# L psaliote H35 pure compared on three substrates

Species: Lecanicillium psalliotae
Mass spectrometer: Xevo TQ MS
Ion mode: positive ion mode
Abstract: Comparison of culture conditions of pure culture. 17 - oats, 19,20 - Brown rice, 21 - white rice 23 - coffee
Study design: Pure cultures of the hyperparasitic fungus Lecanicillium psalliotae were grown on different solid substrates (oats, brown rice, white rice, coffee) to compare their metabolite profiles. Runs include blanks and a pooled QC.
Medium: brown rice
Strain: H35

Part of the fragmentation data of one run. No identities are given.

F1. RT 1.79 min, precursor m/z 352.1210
85.0648;15,136.0600;7,162.0543;4
180.0888;40,188.0943;8,205.0818;4
206.0822;7,220.1191;100,221.1204;13
266.9994;4,338.1207;5

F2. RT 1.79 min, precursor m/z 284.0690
140.9693;5,162.0568;7,192.0573;4
201.9972;9,203.9530;4,222.0714;5
222.0847;6,243.9967;4,244.9726;4
245.0059;4,266.1031;100,267.1039;15
268.0480;4,268.9810;21

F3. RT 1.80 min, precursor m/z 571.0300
203.9995;8,232.0047;6,234.0079;65
235.0059;5,252.0154;5,294.0337;6
308.0447;6,366.0502;100,367.0497;10
441.0563;20,442.0678;5,456.0691;11
508.0281;6,509.0559;10

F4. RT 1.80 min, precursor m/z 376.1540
74.0248;41,166.0502;100,171.1230;23
183.1504;51,217.9931;27,246.0134;33
247.0108;23,258.0743;39,262.1342;38
279.1422;24,333.0735;24,335.1562;30
336.1699;30,337.1732;33

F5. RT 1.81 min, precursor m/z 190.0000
128.0440;26,131.9986;18,135.0425;15
146.0546;22,147.0261;16,148.0405;67
149.0409;15,161.0601;16,162.0561;35
172.0288;47,172.0408;100,174.0550;17
175.0661;20,178.0555;29

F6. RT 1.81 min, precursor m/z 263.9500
136.0649;43,162.0530;44,180.9956;63
189.0498;52,192.0533;50,207.0298;58
207.0573;45,207.0723;60,217.0492;79
235.0543;100,235.0815;53,236.0612;59
245.0417;95,247.2413;55

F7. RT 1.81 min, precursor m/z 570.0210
180.0914;22,234.0088;44,292.0124;23
345.9812;25,364.0323;25,366.0514;100
441.0630;43,479.0337;44,491.0259;26
507.0252;72,508.0233;25,509.0413;85
510.0359;34,553.0234;21

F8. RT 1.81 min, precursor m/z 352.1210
85.0659;16,136.0643;16,162.0525;3
162.0755;4,180.0862;50,188.0919;4
209.9760;4,220.1204;100,221.1219;14
223.1001;4,291.9978;4,314.0616;4
333.1045;5,334.1384;8

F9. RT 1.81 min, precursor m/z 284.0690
158.0266;18,173.9893;10,202.0171;23
202.9653;20,203.9670;11,226.0177;11
242.2445;13,243.0022;13,245.9863;10
247.0058;16,266.1044;100,268.1163;22
268.9791;17,269.0956;10

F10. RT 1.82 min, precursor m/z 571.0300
234.0093;28,250.0021;27,264.0190;24
275.9911;24,292.0179;28,364.0357;37
366.0517;41,397.0269;27,441.0659;24
491.0294;67,508.0347;28,509.0426;100
527.0551;22,553.0312;31

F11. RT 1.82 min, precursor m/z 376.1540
74.0248;74,86.0948;43,102.0569;29
149.0286;46,162.0573;38,166.0527;100
185.1715;48,215.1348;26,217.9910;80
263.1018;33,265.1199;35,265.1934;42
279.1409;77,337.0486;24

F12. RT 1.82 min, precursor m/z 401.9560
225.0269;6,261.9821;11,291.0781;6
301.0687;8,303.9908;7,316.0391;7
317.0585;19,319.0748;100,320.0713;20
337.0894;6,358.0720;10,362.0631;9
363.0652;95,364.0091;7

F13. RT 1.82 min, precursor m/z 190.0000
120.0509;14,145.0284;17,146.0622;27
148.0394;71,148.0553;18,149.0423;12
152.0038;12,162.0498;22,164.0729;14
165.0462;12,172.0384;100,174.0318;11
175.0640;14,178.0483;13

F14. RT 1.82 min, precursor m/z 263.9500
162.0498;64,180.9605;48,191.0703;69
192.0398;54,192.0536;88,193.0493;38
206.0693;46,207.0303;38,227.1347;100
235.0593;37,236.0656;49,245.1478;45
248.0880;50,250.0286;46

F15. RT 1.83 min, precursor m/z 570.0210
246.0034;20,261.9828;23,292.0138;39
364.0338;49,397.0264;27,479.0332;42
491.0221;63,507.0204;100,507.0456;21
508.0382;41,509.0359;51,551.0150;67
552.0215;27,570.0266;20

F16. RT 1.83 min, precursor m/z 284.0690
158.0282;100,167.0335;17,185.9774;16
201.9885;53,202.0131;80,243.9936;39
245.9708;17,246.0081;16,250.9720;16
266.1034;86,266.1209;18,267.1031;31
268.1180;63,268.9761;19

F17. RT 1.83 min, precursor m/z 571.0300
250.0017;46,261.9947;37,264.0157;34
266.0099;39,292.0144;37,353.0454;39
364.0317;100,397.0348;42,406.0722;26
491.0385;36,493.0154;33,508.0337;70
509.0394;44,512.0667;29

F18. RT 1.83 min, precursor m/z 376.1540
74.0229;56,86.0967;84,144.0246;27
149.0257;30,166.0531;100,185.1661;69
217.9822;33,263.1122;23,265.1235;58
279.1393;48,290.0098;30,292.0310;33
335.1678;33,336.0248;23

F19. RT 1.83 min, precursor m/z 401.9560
284.0211;7,317.0600;36,318.0607;5
318.0814;6,319.0738;91,320.0779;14
337.0785;11,345.0496;5,360.0220;5
361.0283;5,362.0734;6,363.0649;100
364.0157;10,364.0562;11

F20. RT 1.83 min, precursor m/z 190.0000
93.0322;27,121.0632;49,135.0522;34
146.0604;42,148.0340;34,148.0516;38
149.0564;44,151.0278;35,151.0497;26
151.0683;34,162.0553;87,172.0381;51
174.0546;31,178.0486;100

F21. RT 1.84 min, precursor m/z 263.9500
180.0403;27,192.0520;60,206.0372;38
207.0325;72,207.0645;43,217.0447;28
222.9611;24,225.0448;27,227.1371;100
235.0636;65,236.0521;33,245.0446;85
248.0909;47,249.0815;33

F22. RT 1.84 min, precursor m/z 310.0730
85.0291;4,136.0623;100,137.0639;7
180.0878;16

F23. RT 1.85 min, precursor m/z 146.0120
90.0388;3,93.0361;4,117.0473;8
118.0684;5,119.0669;3,120.0459;5
128.0501;100,129.0538;17

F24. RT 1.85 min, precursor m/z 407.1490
121.0382;9,166.0704;11,246.0079;32
276.1423;8,290.1004;67,291.0958;15
307.1292;100,308.1263;32,319.0727;39
320.0731;8,363.0650;18,364.0698;9
364.1732;83,365.1753;13

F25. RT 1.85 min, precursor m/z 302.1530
162.0789;13,189.9949;21,202.1071;100
215.9753;16,217.9922;72,219.0036;13
219.9688;16,220.0062;56,257.0940;24
261.0107;19,261.9820;50,263.9878;15
264.0028;13,264.9888;14

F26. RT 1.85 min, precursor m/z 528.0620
111.0431;26,132.9590;20,174.9685;28
188.9852;17,200.9825;27,242.9970;23
244.9944;17,261.0038;54,285.0070;21
303.0154;100,322.0021;33,323.0074;23
489.0499;20,510.0745;15

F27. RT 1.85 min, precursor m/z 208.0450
144.0509;15,145.0502;15,162.0551;100
163.0570;13,165.0378;21,178.0535;33
179.0540;18,186.1146;11,191.0345;62
192.0344;13,192.0637;16,192.0987;12
193.0464;18,193.0731;84

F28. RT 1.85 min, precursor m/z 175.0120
103.0477;24,119.0469;28,122.0599;77
130.0668;84,132.0448;52,136.0606;100
137.0591;35,145.0411;41,145.0554;24
147.0594;57,151.0509;34,158.0612;43
161.0293;46,161.0449;37

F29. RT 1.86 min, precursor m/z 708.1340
300.0197;100,502.0403;69,503.0660;46
510.0007;40,527.9978;30,528.0228;35
571.0478;65,572.0508;50,573.0632;46
574.0506;60,590.0618;45,592.0766;36
609.0599;42,611.0670;48

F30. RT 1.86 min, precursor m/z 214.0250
141.1009;4,154.0518;7,169.1328;3
170.1313;3,174.0196;4,174.0568;5
181.0360;5,196.0605;100,197.0627;8

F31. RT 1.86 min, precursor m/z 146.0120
105.0407;3,117.0563;7,118.0637;7
119.0384;5,120.0437;5,128.0497;100
129.0527;9

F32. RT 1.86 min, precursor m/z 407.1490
166.0743;13,217.9881;7,246.0072;26
261.9842;9,290.1028;75,291.1098;8
307.1276;100,308.1313;27,319.0755;21
320.0773;8,363.0675;10,364.1744;81
365.1762;20,390.1536;19

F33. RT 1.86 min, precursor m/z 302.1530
145.0510;20,162.0762;15,189.9936;16
202.1068;100,203.1089;18,217.9895;80
218.9934;16,219.9992;52,220.0131;38
246.0074;13,246.0659;20,261.9792;31
262.9892;22,263.9938;36

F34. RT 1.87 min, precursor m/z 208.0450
144.0452;23,145.0489;6,152.1264;6
154.0594;6,162.0561;56,163.0596;6
165.0415;22,169.1052;5,178.0499;48
179.0512;7,191.0336;26,192.0658;15
193.0735;100,194.0790;10

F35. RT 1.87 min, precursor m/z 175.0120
96.9604;52,103.0464;24,107.0541;33
130.0630;27,132.0469;26,134.0615;56
136.0628;90,145.0421;27,148.0773;100
149.0522;32,150.0549;54,150.0874;33
158.0603;70,161.0437;56

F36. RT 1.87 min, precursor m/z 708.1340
282.0004;69,484.0111;60,502.0442;82
527.0213;55,528.0106;100,529.0283;57
545.0165;54,554.0305;66,555.0438;63
572.0507;99,607.0693;54,609.0560;99
610.0718;51,690.1116;63

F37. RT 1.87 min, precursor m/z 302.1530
145.0507;28,162.0778;19,189.9973;10
202.1078;100,215.9728;7,217.9917;40
218.9957;8,220.0044;37,246.0052;8
246.0674;7,261.9808;19,263.0013;8
263.9966;21,302.1545;10

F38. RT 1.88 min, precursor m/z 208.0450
137.0654;5,144.0458;21,162.0555;58
163.0634;7,165.0442;24,175.0299;4
178.0496;49,179.0542;14,191.0313;9
192.0680;7,192.1008;14,193.0479;6
193.0737;100,194.0760;5

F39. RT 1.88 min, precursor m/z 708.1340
153.0553;75,158.0831;50,502.0444;100
519.0569;58,546.0272;69,555.0396;97
568.0504;49,571.0494;59,572.0490;74
589.0573;51,590.0634;96,592.0636;53
610.0693;51,637.0756;50

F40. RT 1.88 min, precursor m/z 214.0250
74.0594;70,83.0118;34,137.0297;35
141.1050;79,154.0548;37,157.0520;39
169.1354;69,170.0299;46,174.0608;100
186.0479;36,193.0140;35,195.0651;47
196.0606;86,197.0353;59

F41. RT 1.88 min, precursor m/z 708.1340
300.0140;77,486.0172;79,517.0386;79
528.0256;96,529.0327;72,554.0344;87
555.0448;85,571.0446;78,572.0455;82
573.0623;85,590.0599;94,591.0565;93
608.0641;80,609.0690;100

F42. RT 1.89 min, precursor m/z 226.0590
165.0429;10,178.0502;21,179.0539;5
182.0800;5,193.0461;9,193.0744;28
194.0769;4,208.0972;100,209.0981;13

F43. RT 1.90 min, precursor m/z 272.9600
187.0603;38,191.0335;83,192.9599;36
193.9922;72,194.9745;40,208.0970;100
210.9698;39,226.9955;62,230.0824;39
231.9900;53,233.0168;39,233.9856;55
234.9920;55,236.0005;40

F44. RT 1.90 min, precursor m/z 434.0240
197.9956;36,215.0014;23,225.9918;19
244.0032;100,245.0075;12,246.0055;9
250.1060;10,287.0199;21,345.0307;24
372.0639;10,374.0289;42,374.0441;11
375.0373;10,393.0242;11

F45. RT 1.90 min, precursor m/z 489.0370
210.1321;29,237.9780;85,238.9917;23
254.0190;22,266.0219;33,282.0034;100
284.0189;41,360.1117;23,383.0212;26
411.1225;21,427.0557;32,428.0709;32
429.0380;62,431.0472;22

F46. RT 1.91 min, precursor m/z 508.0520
195.9697;17,213.9769;14,237.9798;28
238.9925;13,254.0141;13,255.9923;39
261.9803;21,263.9941;13,282.0051;89
283.0057;18,284.0081;17,300.0157;100
301.0226;22,447.0480;25

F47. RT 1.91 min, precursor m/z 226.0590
165.0431;15,166.0454;3,178.0504;23
179.0553;5,182.0812;9,192.1021;10
193.0475;3,193.0735;33,194.0809;6
208.0971;100,209.1015;14

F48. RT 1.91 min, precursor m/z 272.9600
191.0335;80,191.9885;53,192.9560;36
192.9697;26,193.0143;55,193.9639;73
211.9873;29,231.9899;29,233.9880;100
234.1372;31,234.9775;25,234.9968;31
235.9977;44,256.0958;25

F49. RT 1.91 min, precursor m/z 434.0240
124.0424;19,197.9990;17,215.0038;34
225.9940;19,244.0027;100,250.1054;11
286.0187;12,287.0228;15,318.0958;17
333.0984;11,335.1227;19,374.0300;73
375.0366;10,393.0290;11

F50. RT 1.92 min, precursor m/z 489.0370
200.9931;23,237.9849;24,238.9958;14
254.0076;14,263.0164;14,282.0045;100
290.0235;19,300.0111;19,308.0348;20
336.9812;15,340.0296;17,352.1185;17
429.0358;14,433.0728;17

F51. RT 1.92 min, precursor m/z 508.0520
162.0154;17,213.9804;17,237.9799;34
248.0405;16,254.0109;24,255.9902;36
282.0074;62,283.0067;25,289.0215;15
290.0211;20,300.0162;100,302.0186;19
445.0805;21,447.0554;26

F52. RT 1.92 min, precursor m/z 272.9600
191.0311;62,192.9597;59,193.9909;100
208.0869;45,209.9953;52,231.1215;31
232.0975;44,233.9818;96,234.9856;73
235.0010;66,235.0115;73,235.0250;38
254.0833;33,255.0747;34

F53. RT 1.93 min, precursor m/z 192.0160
113.9633;23,136.0751;17,138.0662;100
148.0664;21,164.1058;15,165.0419;25
176.0538;30,176.1099;18,177.0154;44
177.0363;19,177.0538;16,177.0918;42
178.0488;85,179.0543;25

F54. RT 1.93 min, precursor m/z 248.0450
123.0457;24,136.0659;51,140.0736;21
162.0800;100,166.0535;47,177.0185;18
188.0546;22,190.0742;18,192.0515;64
192.9855;19,206.0654;33,208.0040;33
229.0979;28,234.0635;51

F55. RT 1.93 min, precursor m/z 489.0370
169.9930;37,237.9814;100,248.9460;36
250.0764;50,282.0029;38,290.0140;45
341.1392;52,370.0434;54,372.1272;61
387.0644;38,390.1624;51,396.1640;35
411.1174;75,447.0462;38

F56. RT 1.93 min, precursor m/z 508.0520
237.9671;29,237.9820;57,243.9785;29
282.0104;97,290.0150;100,300.0194;73
316.9443;38,374.1219;31,429.1030;41
446.1299;46,449.0906;38,461.0737;48
462.0864;57,489.1289;31

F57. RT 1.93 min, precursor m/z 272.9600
123.0442;51,180.0641;54,191.0312;47
191.9887;65,192.9593;100,193.9575;54
193.9687;69,193.9880;72,194.9722;53
226.9967;82,232.9935;52,233.9832;91
234.0035;55,234.9926;82

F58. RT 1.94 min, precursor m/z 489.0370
67.0420;94,184.0718;50,238.9840;85
282.0065;55,290.0079;54,300.0164;100
341.1380;72,364.9821;96,372.1296;58
409.0294;69,409.1096;50,410.1093;68
411.1157;82,473.0976;52

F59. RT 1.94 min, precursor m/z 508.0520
245.0067;20,255.9963;22,259.0325;23
282.0051;57,289.9991;31,290.0164;100
300.0217;24,301.0239;23,448.0479;19
449.0984;26,462.0925;28,489.2003;20
490.1414;21,491.1239;22

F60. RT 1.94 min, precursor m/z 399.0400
209.9978;21,225.9942;22,226.9998;100
245.0101;27,317.0110;71,319.0255;21
321.0419;30,349.0364;78,351.0520;30
352.0597;18,366.0406;34,367.0455;26
369.0614;51,381.0608;24

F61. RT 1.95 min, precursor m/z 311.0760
136.0624;100,137.0641;9,227.0007;8
229.0168;4,273.0065;11

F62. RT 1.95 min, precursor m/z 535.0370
282.0061;53,331.9625;36,361.9695;43
380.0152;43,399.9882;70,400.9917;33
414.0069;41,470.0353;35,471.0250;31
484.0110;100,485.0183;35,498.0248;76
499.0357;29,517.0455;39

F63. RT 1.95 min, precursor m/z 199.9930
91.0523;14,98.0366;16,99.0538;21
120.9716;28,161.9990;23,162.0083;16
172.0457;15,173.0780;26,174.0615;17
174.0882;23,181.0515;100,181.1364;16
182.0542;22,183.0244;27

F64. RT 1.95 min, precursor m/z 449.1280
124.0387;17,248.0943;14,332.0782;100
333.0802;18,334.0899;26,334.1042;15
349.1023;74,350.1118;22,351.1185;74
390.1568;19,403.0681;13,406.1506;91
407.1521;15,408.1630;32

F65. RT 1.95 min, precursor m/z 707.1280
195.9691;13,278.0128;14,282.0061;48
300.0155;86,399.0719;14,486.0122;14
499.0314;18,517.0424;100,518.0484;34
519.0443;19,535.0492;12,590.0573;20
607.0643;17,608.0690;21

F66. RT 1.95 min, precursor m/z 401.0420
183.9507;38,226.9985;59,228.0072;50
318.0145;53,321.0376;39,322.0437;42
326.0592;39,350.0365;100,351.0379;38
354.0937;51,361.0139;50,368.0541;38
382.0703;48,384.1620;57

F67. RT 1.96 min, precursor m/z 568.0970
128.1105;27,188.1273;83,278.0094;26
378.0404;31,471.0786;56,472.0652;100
473.0690;29,489.0798;32,490.0757;50
502.0427;25,530.0360;28,532.0955;67
549.0811;23,550.1066;21

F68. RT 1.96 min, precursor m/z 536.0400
282.0063;93,290.0178;100,292.0974;51
300.0170;68,361.9629;76,378.1553;72
400.9945;56,415.0681;59,471.0991;93
499.0329;52,500.0701;52,517.9851;57
519.0648;91,520.0886;62

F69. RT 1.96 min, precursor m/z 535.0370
223.9612;33,237.9822;36,282.0079;100
290.0157;60,292.0055;31,300.0154;66
350.0405;36,361.9734;41,431.0544;64
471.1052;50,484.0121;48,488.0745;31
498.0223;35,519.0737;52

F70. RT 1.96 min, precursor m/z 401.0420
180.0701;42,195.0023;40,195.9932;30
226.9986;100,288.9845;35,290.0125;34
317.9727;60,339.1082;52,355.0768;65
356.1061;33,359.0145;46,359.0445;36
361.0134;44,362.9775;50

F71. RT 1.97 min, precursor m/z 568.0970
282.0180;42,382.0596;46,436.0894;53
446.0164;46,447.0637;54,471.0743;59
472.0644;63,502.0410;100,504.0551;97
509.0241;45,529.0535;54,530.0245;53
550.0776;42,550.1035;44

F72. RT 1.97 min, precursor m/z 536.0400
190.9842;24,195.9719;28,255.9888;23
282.0125;80,290.0169;68,300.0122;100
340.0343;27,431.0563;63,445.9887;35
471.0997;41,472.1065;22,491.0096;27
495.2314;28,519.0513;27

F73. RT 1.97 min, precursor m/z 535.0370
225.9819;53,237.9769;31,238.9964;29
282.0081;94,290.0102;100,292.0154;26
300.0175;79,347.0982;25,431.0592;49
463.0456;34,471.0924;31,471.1198;39
475.0346;33,519.0712;89

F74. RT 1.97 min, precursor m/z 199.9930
97.9673;48,126.0591;63,158.0549;48
160.9513;44,162.0538;64,173.0777;42
174.0915;67,181.0102;53,181.0509;58
181.0653;41,182.1160;100,183.0279;43
185.0638;53,188.0314;58

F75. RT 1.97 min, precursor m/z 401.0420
205.9631;66,288.9764;49,302.0105;53
306.9393;44,316.9685;45,316.9839;64
317.9707;62,318.0206;48,318.9681;43
359.0161;44,360.9696;50,361.0162;44
361.9760;65,362.9730;100

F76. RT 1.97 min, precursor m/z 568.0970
223.9683;54,237.9824;60,282.0065;62
300.0172;47,475.0736;51,489.1025;46
494.0323;54,505.0588;48,507.9914;68
508.0522;81,509.9880;49,529.0459;61
530.0427;100,552.0657;52

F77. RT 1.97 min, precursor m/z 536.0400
195.9669;31,255.9904;20,282.0000;27
290.0008;22,290.0169;64,292.0147;20
300.0148;100,300.0304;42,306.0861;22
360.9640;19,431.0597;26,471.1078;21
498.0651;27,519.0894;21

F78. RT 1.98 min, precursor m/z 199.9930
97.9706;96,139.0628;45,140.0663;46
147.0790;40,159.0842;34,160.9534;47
171.0886;29,173.0708;44,174.0892;83
175.0747;34,181.0105;50,181.0507;100
185.0437;45,185.0824;33

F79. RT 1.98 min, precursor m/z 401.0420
138.9878;57,191.1074;62,230.0742;51
238.9884;59,258.0644;61,260.0473;55
261.9836;48,284.0522;79,316.9788;75
334.9799;49,355.1417;53,359.0058;64
386.1109;100,386.1340;85

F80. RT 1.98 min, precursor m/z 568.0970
167.9740;41,195.9712;61,223.9513;38
223.9636;100,237.9823;60,241.9747;38
282.0075;53,300.0166;40,456.0754;36
471.0497;46,474.0643;36,507.9878;42
530.0485;66,550.0974;45

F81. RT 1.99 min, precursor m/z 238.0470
151.0750;3,152.0573;13,164.0562;3
177.0883;19,178.1070;4,192.0875;6
195.0971;5,202.0746;3,219.0981;4
220.0828;100,221.0865;14,224.0925;3

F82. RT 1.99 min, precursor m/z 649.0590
282.0049;15,300.0171;24,344.9692;35
401.0065;12,429.0009;18,431.0048;13
438.9849;12,439.9903;12,440.9905;18
455.9902;21,456.9959;100,458.0024;35
458.9993;16,474.0006;10

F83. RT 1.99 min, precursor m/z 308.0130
136.0616;100,168.0420;14,180.0418;13
196.0367;26,206.0475;12,207.0279;8
234.0536;16,236.0669;11,262.0481;17
264.0620;25,280.0577;57,281.0570;7
290.0658;22,292.0548;9

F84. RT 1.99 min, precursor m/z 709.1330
195.9695;17,237.9797;12,255.9906;16
278.0107;19,282.0058;54,300.0159;100
301.0195;15,382.0601;11,486.0110;14
590.0590;21,591.0645;11,607.0137;12
608.0681;16,635.0121;19

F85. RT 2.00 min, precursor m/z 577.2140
328.1037;17,345.1314;29,346.1372;3
402.1812;8,427.1732;40,428.1762;9
445.1830;100,446.1843;25,447.1855;4
477.1712;10,478.1696;4,517.0445;7
534.2187;6,559.2169;9

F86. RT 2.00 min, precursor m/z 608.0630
195.9697;27,223.9650;18,225.9772;14
237.9785;20,255.9889;19,282.0047;79
283.0090;15,300.0167;100,301.0226;14
486.0166;7,491.9933;7,506.0124;13
507.0162;8,507.9978;16

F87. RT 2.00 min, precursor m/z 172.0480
98.0645;15,115.0061;100,117.0759;15
130.0670;19,132.0416;27,144.0665;80
145.0694;22,147.0461;21,148.0715;15
153.0172;62,154.0226;26,156.0486;15
158.0558;27,159.0775;15

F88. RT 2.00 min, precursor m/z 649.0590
282.0079;21,300.0161;27,344.9667;28
345.9749;9,401.0099;19,428.9991;22
438.9826;18,439.9864;10,440.9919;10
455.9878;23,456.9966;100,457.9998;27
459.0016;18,474.0004;13

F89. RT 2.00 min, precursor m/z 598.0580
111.0796;36,282.0023;57,289.0139;35
300.0134;38,344.9717;56,404.9922;56
471.0331;76,472.0447;79,489.0435;39
539.0772;100,540.0772;37,560.0921;76
561.0367;39,579.0573;42

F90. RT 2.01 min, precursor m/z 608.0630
195.9704;29,223.9637;13,225.9799;13
237.9803;29,255.9928;9,282.0061;65
283.0092;16,300.0148;100,301.0153;11
506.0179;25,507.0215;13,508.0000;29
509.0124;9,577.2246;12

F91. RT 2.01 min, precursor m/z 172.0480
87.9897;33,98.0622;42,115.0087;94
129.0716;38,130.0625;49,132.0458;100
133.0522;40,144.0501;53,144.0672;61
145.0656;44,147.0453;36,153.0197;61
154.0210;66,158.0630;39
